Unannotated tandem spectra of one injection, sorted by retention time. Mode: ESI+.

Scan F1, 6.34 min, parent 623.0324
289.9316 Th, 64; 331.9391 Th, 69; 333.9312 Th, 50; 351.9416 Th, 52; 353.9400 Th, 53; 393.9570 Th, 160; 395.9554 Th, 47; 413.9659 Th, 89; 415.9641 Th, 101; 455.9786 Th, 161; 475.9860 Th, 194; 477.9847 Th, 304; 540.0034 Th, 865; 541.0058 Th, 119; 558.0136 Th, 380; 559.0106 Th, 44; 623.0320 Th, 1000

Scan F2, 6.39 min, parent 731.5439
95.0384 Th, 55; 109.0589 Th, 31; 120.9254 Th, 60; 135.0790 Th, 45; 163.9756 Th, 100; 265.2335 Th, 32; 294.2653 Th, 33; 325.2585 Th, 42; 563.5057 Th, 27; 564.5021 Th, 42; 565.5081 Th, 66; 587.4906 Th, 78; 589.5185 Th, 1000; 590.5220 Th, 394; 591.5287 Th, 122; 592.5338 Th, 35; 685.4757 Th, 40; 728.5116 Th, 69

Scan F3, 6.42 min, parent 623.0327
125.9501 Th, 40; 289.9233 Th, 44; 331.9383 Th, 75; 393.9614 Th, 76; 413.9682 Th, 73; 415.9632 Th, 130; 455.9802 Th, 141; 457.9790 Th, 51; 475.9883 Th, 138; 477.9842 Th, 290; 540.0020 Th, 827; 541.0088 Th, 114; 558.0126 Th, 291; 559.0197 Th, 39; 623.0320 Th, 1000

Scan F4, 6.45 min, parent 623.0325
289.9257 Th, 77; 331.9405 Th, 95; 353.9428 Th, 63; 393.9570 Th, 204; 413.9664 Th, 144; 415.9653 Th, 123; 455.9781 Th, 134; 457.9710 Th, 54; 475.9844 Th, 254; 477.9829 Th, 478; 494.0034 Th, 52; 540.0029 Th, 1000; 541.0071 Th, 69; 558.0139 Th, 279; 559.0262 Th, 48; 623.0303 Th, 985

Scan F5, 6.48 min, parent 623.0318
184.8583 Th, 38; 287.9293 Th, 68; 289.9240 Th, 38; 292.9052 Th, 42; 331.9428 Th, 82; 351.9443 Th, 58; 393.9596 Th, 117; 413.9685 Th, 98; 415.9652 Th, 87; 455.9813 Th, 214; 475.9894 Th, 181; 477.9828 Th, 322; 478.9796 Th, 52; 540.0015 Th, 847; 541.0094 Th, 80; 558.0123 Th, 226; 623.0331 Th, 1000

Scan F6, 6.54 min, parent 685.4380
95.0404 Th, 20; 184.8586 Th, 21; 313.2565 Th, 23; 519.2583 Th, 129; 520.2645 Th, 33; 549.4853 Th, 160; 685.4393 Th, 1000

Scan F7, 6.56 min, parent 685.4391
175.0005 Th, 18; 184.8574 Th, 46; 237.1984 Th, 17; 240.9422 Th, 13; 242.9534 Th, 13; 280.2456 Th, 18; 327.8083 Th, 14; 329.1371 Th, 13; 346.7757 Th, 24; 401.2051 Th, 16; 519.2562 Th, 114; 520.2605 Th, 34; 549.4859 Th, 109; 550.4847 Th, 23; 589.5320 Th, 14; 644.4288 Th, 17; 683.5421 Th, 15; 685.4378 Th, 1000

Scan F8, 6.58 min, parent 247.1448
82.8959 Th, 52; 107.0164 Th, 77; 107.9227 Th, 59; 124.0473 Th, 1000; 148.0522 Th, 314; 184.8599 Th, 131; 185.8608 Th, 65

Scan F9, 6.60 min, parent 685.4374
111.0777 Th, 12; 181.0565 Th, 13; 184.8584 Th, 22; 195.0741 Th, 18; 237.2001 Th, 19; 284.7979 Th, 11; 329.1374 Th, 11; 346.7733 Th, 21; 519.2584 Th, 35; 520.2591 Th, 30; 523.4735 Th, 16; 547.4711 Th, 14; 549.4824 Th, 100; 671.5716 Th, 11; 685.4384 Th, 1000

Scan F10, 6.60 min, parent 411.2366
104.9488 Th, 144; 184.8594 Th, 273; 186.9638 Th, 57; 190.9424 Th, 60; 197.0516 Th, 79; 237.0906 Th, 63; 295.1281 Th, 57; 329.2291 Th, 1000; 330.2318 Th, 249; 408.1940 Th, 52; 409.2395 Th, 71

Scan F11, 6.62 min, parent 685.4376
163.9790 Th, 14; 184.8582 Th, 47; 209.0541 Th, 17; 242.8297 Th, 11; 284.8003 Th, 11; 446.7019 Th, 23; 519.2579 Th, 90; 520.2536 Th, 24; 521.2702 Th, 11; 523.4604 Th, 14; 547.4809 Th, 11; 549.4873 Th, 59; 552.3394 Th, 10; 685.4383 Th, 1000

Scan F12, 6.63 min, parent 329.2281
80.9001 Th, 76; 104.9476 Th, 104; 183.0344 Th, 103; 184.8586 Th, 1000; 185.8598 Th, 83; 197.0549 Th, 71; 326.3554 Th, 54; 327.1721 Th, 58; 327.3695 Th, 93; 329.2261 Th, 125

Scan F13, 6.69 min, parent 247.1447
80.9009 Th, 65; 83.0109 Th, 74; 104.9474 Th, 77; 107.0177 Th, 165; 107.9247 Th, 72; 124.0479 Th, 1000; 148.0521 Th, 177; 164.9651 Th, 45; 165.0807 Th, 77; 184.8627 Th, 87

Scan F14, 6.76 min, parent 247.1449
104.9498 Th, 99; 107.0158 Th, 68; 124.0469 Th, 1000; 125.0492 Th, 52; 148.0515 Th, 235; 165.0814 Th, 95; 184.8602 Th, 176; 185.8601 Th, 49

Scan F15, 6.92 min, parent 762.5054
163.9770 Th, 25; 167.9464 Th, 69; 185.9602 Th, 70; 198.9453 Th, 29; 301.1951 Th, 34; 327.2117 Th, 29; 413.2007 Th, 24; 415.2144 Th, 38; 441.2286 Th, 76; 478.2309 Th, 42; 506.2589 Th, 53; 519.2568 Th, 33; 577.5135 Th, 37; 603.5402 Th, 28; 685.4354 Th, 45; 719.4650 Th, 27; 760.4918 Th, 256; 762.5063 Th, 1000

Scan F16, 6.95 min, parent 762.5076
120.9252 Th, 38; 163.9762 Th, 49; 167.9459 Th, 86; 185.9605 Th, 52; 198.9459 Th, 25; 284.7961 Th, 33; 301.1920 Th, 29; 327.2113 Th, 28; 415.2107 Th, 53; 441.2302 Th, 59; 480.2381 Th, 28; 506.2615 Th, 55; 519.2621 Th, 44; 625.5131 Th, 30; 685.4382 Th, 48; 719.4573 Th, 30; 760.4913 Th, 204; 762.5070 Th, 1000

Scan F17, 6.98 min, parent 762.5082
120.9255 Th, 22; 163.9745 Th, 49; 167.9456 Th, 63; 185.9611 Th, 88; 198.9474 Th, 18; 327.2165 Th, 46; 415.2106 Th, 50; 441.2373 Th, 65; 463.2141 Th, 24; 480.2409 Th, 34; 484.2734 Th, 16; 506.2596 Th, 54; 603.5332 Th, 18; 625.5176 Th, 34; 685.4410 Th, 56; 719.4644 Th, 23; 760.4896 Th, 175; 762.5071 Th, 1000

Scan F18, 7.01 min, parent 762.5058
163.9766 Th, 34; 167.9486 Th, 60; 184.8570 Th, 23; 185.9614 Th, 60; 198.9488 Th, 43; 327.2116 Th, 28; 415.2079 Th, 51; 441.2328 Th, 66; 478.2249 Th, 21; 480.2395 Th, 37; 506.2599 Th, 51; 603.5375 Th, 23; 625.5173 Th, 47; 685.4412 Th, 59; 719.4632 Th, 20; 723.5047 Th, 23; 760.4905 Th, 198; 762.5065 Th, 1000

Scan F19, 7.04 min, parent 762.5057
163.9764 Th, 49; 167.9466 Th, 88; 184.8583 Th, 37; 185.9609 Th, 54; 198.9469 Th, 20; 301.1975 Th, 22; 327.2127 Th, 37; 413.1976 Th, 21; 441.2336 Th, 46; 442.2328 Th, 29; 480.2348 Th, 31; 484.2668 Th, 18; 506.2625 Th, 43; 685.4432 Th, 47; 719.4672 Th, 24; 720.4681 Th, 18; 760.4904 Th, 159; 762.5053 Th, 1000

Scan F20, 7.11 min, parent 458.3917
104.9482 Th, 58; 184.8598 Th, 90; 197.1638 Th, 39; 251.0571 Th, 52; 255.0958 Th, 38; 295.1000 Th, 57; 317.1952 Th, 39; 319.2072 Th, 43; 455.3052 Th, 37; 458.3891 Th, 1000

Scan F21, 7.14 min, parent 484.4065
146.9698 Th, 17; 162.8719 Th, 30; 163.0393 Th, 18; 184.8576 Th, 30; 237.0868 Th, 20; 251.1040 Th, 18; 255.0981 Th, 22; 284.7925 Th, 27; 285.7948 Th, 19; 297.1140 Th, 19; 343.1994 Th, 17; 481.2538 Th, 30; 482.2540 Th, 19; 482.3909 Th, 62; 484.4079 Th, 1000

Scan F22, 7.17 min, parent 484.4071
104.9456 Th, 13; 160.9857 Th, 20; 162.0234 Th, 13; 162.8724 Th, 13; 181.0517 Th, 26; 183.0316 Th, 16; 184.8595 Th, 54; 228.2136 Th, 23; 256.2422 Th, 17; 295.1356 Th, 16; 323.1534 Th, 12; 481.2662 Th, 22; 482.2717 Th, 11; 482.3951 Th, 41; 484.4077 Th, 1000

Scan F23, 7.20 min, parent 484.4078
80.8998 Th, 23; 104.9487 Th, 19; 107.9308 Th, 16; 162.8724 Th, 16; 175.0047 Th, 38; 184.8582 Th, 88; 186.9645 Th, 22; 211.0687 Th, 17; 235.1102 Th, 19; 237.0868 Th, 17; 255.1003 Th, 33; 284.7949 Th, 22; 309.1191 Th, 17; 323.1394 Th, 18; 481.2417 Th, 22; 482.2479 Th, 26; 482.3885 Th, 21; 484.4064 Th, 1000

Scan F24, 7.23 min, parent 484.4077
104.9492 Th, 62; 123.0012 Th, 22; 144.9901 Th, 21; 162.0157 Th, 26; 162.8742 Th, 21; 174.9988 Th, 33; 176.0345 Th, 36; 179.0745 Th, 29; 184.8596 Th, 95; 249.1186 Th, 20; 253.1233 Th, 32; 255.1094 Th, 22; 284.7934 Th, 30; 481.2617 Th, 37; 482.2522 Th, 29; 482.4128 Th, 24; 484.4072 Th, 1000

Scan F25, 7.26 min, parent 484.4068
104.9499 Th, 31; 123.0022 Th, 58; 137.0193 Th, 42; 175.0045 Th, 47; 181.0509 Th, 66; 184.8590 Th, 183; 235.1092 Th, 64; 237.0871 Th, 43; 277.1248 Th, 32; 284.7946 Th, 32; 293.1166 Th, 46; 295.1430 Th, 47; 323.1379 Th, 37; 344.2002 Th, 34; 363.1686 Th, 43; 425.2044 Th, 38; 481.2552 Th, 31; 484.4079 Th, 1000

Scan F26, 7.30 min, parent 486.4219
104.9504 Th, 43; 123.0001 Th, 48; 124.9804 Th, 43; 162.8766 Th, 41; 179.0749 Th, 32; 183.0352 Th, 27; 184.8596 Th, 118; 209.0540 Th, 26; 235.1062 Th, 47; 242.8272 Th, 60; 265.0901 Th, 30; 267.1012 Th, 55; 323.1413 Th, 63; 431.3455 Th, 31; 484.4062 Th, 542; 486.4220 Th, 1000

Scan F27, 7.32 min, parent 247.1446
82.8968 Th, 120; 104.9477 Th, 76; 107.0157 Th, 126; 124.0473 Th, 1000; 125.0498 Th, 64; 148.0519 Th, 268; 162.9640 Th, 52; 165.0775 Th, 184; 184.8595 Th, 206; 185.8595 Th, 71; 189.0850 Th, 96

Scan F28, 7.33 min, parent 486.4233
104.9501 Th, 44; 162.0145 Th, 51; 172.9466 Th, 19; 173.0494 Th, 21; 181.0525 Th, 25; 183.0374 Th, 37; 184.8595 Th, 119; 242.8249 Th, 21; 335.1628 Th, 19; 483.2904 Th, 23; 483.3669 Th, 21; 484.4079 Th, 324; 486.4241 Th, 1000

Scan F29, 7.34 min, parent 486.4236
104.9478 Th, 38; 123.0022 Th, 28; 132.9486 Th, 22; 162.0162 Th, 19; 165.0545 Th, 26; 175.0052 Th, 23; 181.0523 Th, 30; 184.8596 Th, 124; 223.0711 Th, 18; 235.1073 Th, 35; 244.9312 Th, 17; 277.1176 Th, 17; 323.1417 Th, 17; 407.2301 Th, 18; 484.4060 Th, 248; 486.4212 Th, 1000

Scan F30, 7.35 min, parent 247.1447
80.8997 Th, 116; 104.9478 Th, 53; 107.0158 Th, 63; 124.0470 Th, 1000; 125.0519 Th, 143; 148.0528 Th, 341; 149.0520 Th, 62; 162.9638 Th, 74; 165.0807 Th, 131; 166.9728 Th, 69; 184.8578 Th, 104

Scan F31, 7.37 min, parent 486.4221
104.9479 Th, 29; 123.0005 Th, 33; 123.0405 Th, 10; 175.0052 Th, 34; 176.0362 Th, 19; 183.0312 Th, 12; 184.8605 Th, 93; 186.9631 Th, 19; 255.0997 Th, 17; 278.2255 Th, 11; 302.8414 Th, 16; 305.1206 Th, 11; 323.1389 Th, 19; 323.1991 Th, 13; 337.1811 Th, 17; 484.2596 Th, 10; 484.4080 Th, 153; 486.4230 Th, 1000

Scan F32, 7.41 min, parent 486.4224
107.9230 Th, 12; 160.9847 Th, 16; 162.8759 Th, 29; 175.0030 Th, 22; 177.0570 Th, 14; 184.8582 Th, 54; 186.9642 Th, 13; 195.0710 Th, 12; 197.0483 Th, 11; 207.1485 Th, 14; 262.8501 Th, 16; 317.1859 Th, 16; 323.1421 Th, 12; 405.2398 Th, 11; 407.1897 Th, 11; 484.4056 Th, 110; 486.4225 Th, 1000

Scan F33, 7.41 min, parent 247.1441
80.8993 Th, 50; 83.0109 Th, 67; 104.9482 Th, 124; 107.0158 Th, 97; 124.0471 Th, 1000; 148.0510 Th, 268; 165.0811 Th, 73; 166.9741 Th, 102; 184.8584 Th, 69; 230.1133 Th, 41

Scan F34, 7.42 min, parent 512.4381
104.9477 Th, 32; 123.0044 Th, 33; 132.9493 Th, 41; 137.0189 Th, 34; 175.0031 Th, 36; 176.0307 Th, 24; 181.0550 Th, 30; 184.8588 Th, 132; 186.9658 Th, 92; 197.0511 Th, 38; 222.0847 Th, 29; 256.2421 Th, 55; 283.2465 Th, 29; 284.7988 Th, 32; 287.1204 Th, 24; 337.1447 Th, 25; 510.4238 Th, 980; 512.4390 Th, 1000

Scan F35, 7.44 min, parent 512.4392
64.9240 Th, 17; 104.9486 Th, 44; 123.0017 Th, 33; 175.0045 Th, 21; 176.0386 Th, 26; 179.0405 Th, 22; 181.0562 Th, 21; 184.8605 Th, 50; 186.9650 Th, 37; 209.0491 Th, 20; 223.0717 Th, 25; 241.0238 Th, 17; 256.2405 Th, 26; 351.1618 Th, 18; 509.2543 Th, 18; 510.3366 Th, 18; 510.4248 Th, 332; 512.4398 Th, 1000

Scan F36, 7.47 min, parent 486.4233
104.9487 Th, 8; 123.0015 Th, 6; 134.9671 Th, 6; 162.0174 Th, 6; 175.0052 Th, 7; 184.8598 Th, 9; 315.1745 Th, 6; 346.7771 Th, 6; 484.4092 Th, 13; 486.4237 Th, 1000

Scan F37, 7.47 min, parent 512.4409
104.9493 Th, 38; 123.0023 Th, 22; 166.9774 Th, 11; 175.0066 Th, 10; 176.9359 Th, 9; 184.8597 Th, 43; 186.9660 Th, 17; 210.9852 Th, 11; 223.0686 Th, 12; 251.1037 Th, 9; 256.2435 Th, 28; 273.0859 Th, 13; 283.2458 Th, 13; 313.1700 Th, 8; 509.2618 Th, 16; 510.2331 Th, 8; 510.4217 Th, 101; 512.4404 Th, 1000

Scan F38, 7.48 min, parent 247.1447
80.8989 Th, 64; 82.8958 Th, 84; 83.0114 Th, 52; 104.9485 Th, 157; 107.0190 Th, 82; 124.0477 Th, 1000; 148.0521 Th, 121; 162.9963 Th, 51; 165.0820 Th, 94; 166.9758 Th, 96; 184.8603 Th, 69; 189.0806 Th, 63

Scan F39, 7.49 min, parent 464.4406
97.0215 Th, 74; 104.9496 Th, 94; 107.9237 Th, 45; 109.0588 Th, 58; 123.0760 Th, 78; 184.8579 Th, 105; 197.1636 Th, 194; 208.1789 Th, 47; 209.1661 Th, 148; 210.1689 Th, 45; 223.0685 Th, 48; 226.1919 Th, 283; 227.1924 Th, 61; 237.0878 Th, 57; 256.2432 Th, 1000; 257.2454 Th, 249; 301.2025 Th, 48; 323.1451 Th, 59

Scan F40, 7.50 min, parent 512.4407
64.9238 Th, 6; 104.9487 Th, 6; 175.0020 Th, 6; 176.0352 Th, 16; 181.0517 Th, 7; 184.8613 Th, 27; 186.9637 Th, 10; 226.1916 Th, 13; 231.1499 Th, 11; 256.2417 Th, 26; 257.2515 Th, 9; 266.8664 Th, 6; 283.2429 Th, 14; 309.1477 Th, 7; 339.1604 Th, 8; 510.2748 Th, 6; 510.4235 Th, 59; 512.4397 Th, 1000

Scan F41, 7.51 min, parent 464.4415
81.0207 Th, 35; 83.0380 Th, 56; 95.0385 Th, 108; 97.0564 Th, 40; 109.0583 Th, 56; 123.0011 Th, 37; 184.8594 Th, 167; 193.0526 Th, 49; 197.1586 Th, 97; 209.1629 Th, 150; 226.1919 Th, 213; 227.1952 Th, 83; 235.1039 Th, 42; 256.2435 Th, 1000; 257.2460 Th, 161; 266.8693 Th, 38; 375.2054 Th, 34; 407.2522 Th, 37

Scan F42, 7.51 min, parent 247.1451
65.9843 Th, 52; 82.8942 Th, 61; 83.0098 Th, 86; 104.9460 Th, 133; 124.0465 Th, 1000; 148.0509 Th, 341; 149.0556 Th, 83; 165.0796 Th, 92; 184.8592 Th, 121

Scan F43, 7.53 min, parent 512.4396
104.9476 Th, 17; 137.0183 Th, 7; 181.0522 Th, 6; 184.8570 Th, 13; 186.9655 Th, 13; 226.1934 Th, 7; 231.1483 Th, 5; 256.2406 Th, 20; 257.2446 Th, 7; 267.0955 Th, 8; 283.2426 Th, 6; 510.4264 Th, 38; 512.4406 Th, 1000

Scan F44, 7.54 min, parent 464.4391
97.0184 Th, 38; 104.9479 Th, 43; 160.9863 Th, 39; 175.0016 Th, 36; 176.0316 Th, 56; 184.8594 Th, 116; 197.1624 Th, 228; 209.1629 Th, 169; 210.1698 Th, 71; 226.1912 Th, 270; 227.1988 Th, 92; 235.1092 Th, 48; 237.0852 Th, 75; 251.1041 Th, 38; 256.2422 Th, 1000; 257.2469 Th, 136; 310.2578 Th, 57; 405.2147 Th, 38

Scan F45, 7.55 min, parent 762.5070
102.0842 Th, 75; 163.9754 Th, 56; 167.9469 Th, 85; 185.9592 Th, 57; 186.9641 Th, 34; 301.1895 Th, 33; 327.2124 Th, 41; 415.2088 Th, 44; 441.2328 Th, 68; 480.2415 Th, 41; 486.4319 Th, 31; 506.2541 Th, 51; 519.2576 Th, 62; 603.5332 Th, 31; 685.4367 Th, 206; 686.4395 Th, 41; 760.4924 Th, 161; 762.5057 Th, 1000

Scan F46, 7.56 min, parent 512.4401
104.9486 Th, 13; 123.0026 Th, 10; 181.0526 Th, 6; 184.8592 Th, 9; 186.9634 Th, 6; 237.0883 Th, 5; 256.2427 Th, 11; 268.9762 Th, 5; 509.2633 Th, 6; 510.4237 Th, 16; 512.4399 Th, 1000

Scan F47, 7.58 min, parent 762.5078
100.0683 Th, 38; 102.0837 Th, 55; 104.9479 Th, 36; 163.9748 Th, 43; 167.9475 Th, 56; 184.8612 Th, 41; 185.9615 Th, 79; 186.9660 Th, 41; 301.1989 Th, 49; 327.2144 Th, 43; 415.2134 Th, 29; 441.2324 Th, 62; 506.2547 Th, 42; 519.2529 Th, 51; 625.5216 Th, 33; 685.4400 Th, 237; 760.4912 Th, 188; 762.5068 Th, 1000

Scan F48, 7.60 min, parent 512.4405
104.9487 Th, 25; 184.8594 Th, 8; 186.9673 Th, 12; 193.0589 Th, 7; 197.0484 Th, 8; 221.0896 Th, 6; 223.0677 Th, 6; 242.8252 Th, 5; 256.2459 Th, 10; 283.2462 Th, 9; 293.1138 Th, 6; 293.1529 Th, 5; 313.1463 Th, 5; 360.2718 Th, 7; 383.1931 Th, 5; 509.2572 Th, 12; 510.4232 Th, 11; 512.4405 Th, 1000

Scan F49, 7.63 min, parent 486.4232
80.8975 Th, 11; 104.9476 Th, 14; 132.9487 Th, 15; 137.0197 Th, 10; 172.9510 Th, 11; 175.0011 Th, 14; 176.0336 Th, 17; 181.0499 Th, 16; 183.0334 Th, 10; 184.8593 Th, 48; 195.0702 Th, 12; 223.0672 Th, 10; 237.0875 Th, 12; 278.2192 Th, 12; 323.1444 Th, 23; 407.1962 Th, 10; 431.2357 Th, 10; 486.4233 Th, 1000

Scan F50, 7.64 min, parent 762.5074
102.0827 Th, 36; 104.9487 Th, 34; 163.9754 Th, 43; 167.9475 Th, 83; 186.9682 Th, 43; 301.1877 Th, 37; 327.2110 Th, 41; 415.2137 Th, 52; 441.2297 Th, 91; 480.2457 Th, 39; 481.2528 Th, 31; 497.2766 Th, 30; 506.2589 Th, 52; 519.2524 Th, 44; 685.4380 Th, 251; 760.4864 Th, 167; 760.5916 Th, 38; 762.5075 Th, 1000

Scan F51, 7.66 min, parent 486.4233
104.9489 Th, 15; 107.9224 Th, 13; 123.0011 Th, 13; 137.0187 Th, 14; 146.9680 Th, 13; 160.9909 Th, 14; 166.9780 Th, 12; 172.9417 Th, 12; 175.0016 Th, 17; 176.0373 Th, 20; 184.8581 Th, 10; 215.0762 Th, 10; 231.1520 Th, 17; 268.9762 Th, 9; 278.2288 Th, 13; 323.1422 Th, 15; 484.3663 Th, 14; 486.4241 Th, 1000

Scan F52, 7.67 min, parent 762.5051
100.0673 Th, 47; 102.0835 Th, 58; 104.9510 Th, 30; 167.9504 Th, 49; 185.9605 Th, 86; 301.1954 Th, 31; 413.1972 Th, 26; 415.2119 Th, 60; 441.2246 Th, 71; 480.2458 Th, 49; 497.2761 Th, 48; 506.2651 Th, 40; 512.4389 Th, 29; 519.2527 Th, 51; 685.4373 Th, 251; 759.4213 Th, 29; 760.4931 Th, 166; 762.5063 Th, 1000

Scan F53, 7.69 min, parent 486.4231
104.9489 Th, 97; 123.0006 Th, 116; 175.0015 Th, 78; 176.0401 Th, 88; 179.1517 Th, 51; 183.0323 Th, 60; 184.8599 Th, 128; 195.0664 Th, 54; 197.0517 Th, 48; 209.0531 Th, 46; 221.0907 Th, 88; 254.9626 Th, 55; 255.1052 Th, 46; 284.7949 Th, 55; 323.1468 Th, 47; 486.4240 Th, 1000

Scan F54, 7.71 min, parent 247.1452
80.8973 Th, 58; 82.8950 Th, 97; 104.9486 Th, 152; 107.0173 Th, 176; 124.0472 Th, 1000; 148.0518 Th, 178; 149.0591 Th, 80; 162.0170 Th, 66; 165.0806 Th, 87; 166.9769 Th, 69; 184.8602 Th, 58; 206.1138 Th, 55

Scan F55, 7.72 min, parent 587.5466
104.9472 Th, 8; 123.0027 Th, 6; 132.9491 Th, 5; 175.0018 Th, 6; 179.0675 Th, 6; 184.8581 Th, 6; 195.0792 Th, 5; 295.1352 Th, 6; 339.1727 Th, 8; 341.1361 Th, 6; 518.3582 Th, 13; 519.2522 Th, 30; 519.3531 Th, 6; 520.2573 Th, 12; 565.9005 Th, 6; 585.4476 Th, 12; 585.5095 Th, 11; 587.5462 Th, 1000

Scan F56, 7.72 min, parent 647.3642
175.0032 Th, 9; 184.8596 Th, 7; 186.9651 Th, 7; 205.0928 Th, 6; 295.1378 Th, 8; 329.1442 Th, 8; 337.0912 Th, 16; 342.2160 Th, 9; 486.4147 Th, 11; 567.4590 Th, 9; 587.5005 Th, 7; 587.5473 Th, 25; 588.5505 Th, 8; 608.4188 Th, 10; 645.4376 Th, 8; 645.4938 Th, 8; 645.5460 Th, 10; 647.3638 Th, 1000

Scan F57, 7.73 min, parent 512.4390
102.9713 Th, 42; 104.9493 Th, 190; 123.0012 Th, 88; 146.9712 Th, 41; 175.0027 Th, 49; 176.0368 Th, 55; 181.0532 Th, 88; 184.8575 Th, 109; 186.9644 Th, 134; 197.0466 Th, 52; 224.8517 Th, 49; 237.0858 Th, 60; 255.2103 Th, 46; 256.2432 Th, 85; 267.1005 Th, 44; 277.1619 Th, 43; 510.2638 Th, 45; 512.4406 Th, 1000

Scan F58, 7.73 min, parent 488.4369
104.9483 Th, 47; 109.0217 Th, 29; 162.0160 Th, 38; 173.0480 Th, 32; 175.0021 Th, 51; 176.0341 Th, 35; 181.0568 Th, 26; 184.8632 Th, 71; 186.9680 Th, 24; 235.1035 Th, 24; 237.0841 Th, 22; 254.9606 Th, 24; 259.1032 Th, 26; 323.1335 Th, 27; 347.1251 Th, 22; 431.3359 Th, 24; 486.4212 Th, 248; 488.4375 Th, 1000

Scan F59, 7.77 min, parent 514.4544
104.9490 Th, 25; 122.9994 Th, 19; 124.9827 Th, 15; 138.9441 Th, 15; 175.0059 Th, 24; 176.0068 Th, 16; 176.0365 Th, 30; 184.8569 Th, 37; 186.9658 Th, 43; 256.2436 Th, 37; 257.2449 Th, 22; 268.9762 Th, 21; 283.2439 Th, 38; 367.1553 Th, 23; 511.2448 Th, 23; 512.4405 Th, 249; 512.5052 Th, 25; 514.4550 Th, 1000

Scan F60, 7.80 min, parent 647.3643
132.9494 Th, 15; 175.0058 Th, 13; 191.0020 Th, 14; 197.0517 Th, 19; 211.0696 Th, 14; 244.8187 Th, 15; 315.1769 Th, 14; 316.1765 Th, 14; 337.0898 Th, 16; 587.5530 Th, 40; 588.5623 Th, 26; 608.4206 Th, 139; 609.4279 Th, 38; 644.5346 Th, 17; 644.5942 Th, 14; 645.4284 Th, 22; 645.5143 Th, 36; 647.3639 Th, 1000

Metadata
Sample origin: Pseudomonas fluorescens
MS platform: impact HD
Setting: growth temperature 28 C
Medium: DSMZ medium 830
Extract: water
Strain: DSM 106121
Dataset: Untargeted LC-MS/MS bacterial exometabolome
